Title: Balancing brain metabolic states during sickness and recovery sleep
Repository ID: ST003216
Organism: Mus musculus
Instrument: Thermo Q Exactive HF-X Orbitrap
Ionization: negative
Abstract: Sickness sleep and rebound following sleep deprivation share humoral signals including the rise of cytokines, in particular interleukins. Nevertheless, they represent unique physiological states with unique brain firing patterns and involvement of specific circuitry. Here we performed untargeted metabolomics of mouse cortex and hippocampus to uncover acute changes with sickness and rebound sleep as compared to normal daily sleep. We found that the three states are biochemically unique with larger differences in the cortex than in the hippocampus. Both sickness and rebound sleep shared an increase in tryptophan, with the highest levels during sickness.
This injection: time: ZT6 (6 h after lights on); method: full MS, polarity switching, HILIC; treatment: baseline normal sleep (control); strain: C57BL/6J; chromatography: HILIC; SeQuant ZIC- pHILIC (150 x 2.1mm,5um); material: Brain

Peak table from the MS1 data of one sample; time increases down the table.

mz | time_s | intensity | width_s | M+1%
84.0090 | 817 | 1.8e6 | 13 | 6
89.0243 | 817 | 1.1e6 | 11 | -
109.0406 | 817 | 1.9e5 | 9 | -
87.0451 | 819 | 3.3e6 | 24 | -
238.8818 | 819 | 2.1e5 | 10 | -
174.9524 | 820 | 1.5e6 | 21 | -
115.0399 | 820 | 1.0e6 | 206 | -
238.8981 | 820 | 5.9e5 | 10 | -
238.9226 | 820 | 3.6e5 | 10 | -
174.2847 | 820 | 2.0e5 | 15 | -
175.6324 | 820 | 1.9e5 | 26 | -
238.8847 | 821 | 7.9e5 | 13 | -
132.2698 | 822 | 2.6e5 | 9 | -
436.8374 | 822 | 1.6e5 | 9 | -
496.8376 | 822 | 1.6e5 | 12 | -
478.7905 | 823 | 8.6e5 | 8 | -
209.8931 | 823 | 2.7e5 | 8 | -
822.7992 | 823 | 1.7e5 | 9 | -
143.1076 | 824 | 3.3e6 | 19 | -
414.8555 | 824 | 1.4e6 | 11 | -
198.9084 | 824 | 1.1e6 | 8 | -
174.9378 | 824 | 1.1e6 | 16 | -
156.9301 | 824 | 2.9e5 | 18 | -
654.7552 | 824 | 2.3e5 | 8 | -
350.8678 | 824 | 1.7e5 | 19 | -
910.7810 | 824 | 1.4e5 | 10 | -
512.8324 | 825 | 5.1e5 | 15 | -
297.8749 | 825 | 2.6e5 | 6 | -
574.7884 | 825 | 1.7e5 | 10 | -
400.8284 | 825 | 1.3e5 | 9 | -
93.0345 | 826 | 3.7e6 | 3 | -
174.9636 | 827 | 4.2e5 | 31 | -
238.9204 | 827 | 3.3e5 | 10 | -
156.9420 | 827 | 3.2e5 | 9 | -
80.9651 | 827 | 2.2e5 | 8 | -
87.0450 | 829 | 3.5e6 | 6 | -
257.8919 | 829 | 2.0e5 | 12 | -
138.0195 | 830 | 3.7e6 | 7 | -
94.9902 | 830 | 3.6e6 | 16 | -
219.1753 | 830 | 2.9e6 | 16 | -
